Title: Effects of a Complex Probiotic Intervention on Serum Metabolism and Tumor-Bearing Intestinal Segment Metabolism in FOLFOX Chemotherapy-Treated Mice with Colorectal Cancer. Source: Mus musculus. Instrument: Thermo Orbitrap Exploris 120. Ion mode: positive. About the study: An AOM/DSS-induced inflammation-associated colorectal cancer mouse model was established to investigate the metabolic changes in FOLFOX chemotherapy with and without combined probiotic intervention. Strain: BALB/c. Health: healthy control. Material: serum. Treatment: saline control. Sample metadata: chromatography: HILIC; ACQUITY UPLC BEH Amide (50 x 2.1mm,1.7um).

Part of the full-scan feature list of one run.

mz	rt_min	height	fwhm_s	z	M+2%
290.269	3.16	5.7e4	9	-	-
137.107	3.16	5.3e4	7	-	-
347.150	3.16	5.2e4	8	-	-
115.050	3.17	1.9e6	3	-	-
133.061	3.17	1.9e6	3	-	-
130.098	3.17	1.6e6	9	1	-
74.096	3.17	8.8e5	8	1	-
76.075	3.17	8.1e5	3	-	-
90.055	3.17	7.7e5	3	-	-
83.060	3.17	6.7e5	8	-	-
144.982	3.17	4.0e5	10	-	-
112.087	3.17	3.5e5	9	-	-
338.087	3.17	3.2e5	3	-	-
274.274	3.17	3.1e5	10	1	-
86.060	3.17	3.1e5	5	-	-
97.076	3.17	3.0e5	8	-	-
175.119	3.17	2.5e5	7	-	-
147.077	3.17	2.5e5	4	-	-
99.092	3.17	2.2e5	10	-	-
173.071	3.17	1.9e5	8	-	-
75.055	3.17	1.8e5	7	-	-
246.134	3.17	1.8e5	6	-	-
185.032	3.17	1.5e5	4	-	-
111.092	3.17	1.3e5	9	-	-
308.197	3.17	1.1e5	3	-	-
140.118	3.17	1.1e5	7	-	-
153.088	3.17	1.1e5	7	-	-
225.207	3.17	1.1e5	9	-	-
100.076	3.17	1.1e5	8	-	-
87.055	3.17	9.6e4	8	-	-
238.119	3.17	9.1e4	3	-	-
147.113	3.17	8.9e4	13	-	-
106.086	3.17	8.8e4	8	-	-
85.076	3.17	8.8e4	9	-	-
179.118	3.17	8.7e4	8	-	-
128.082	3.17	8.6e4	8	-	-
129.066	3.17	8.5e4	8	-	-
125.071	3.17	8.0e4	8	-	-
216.134	3.17	8.0e4	8	-	-
99.055	3.17	7.5e4	8	-	-
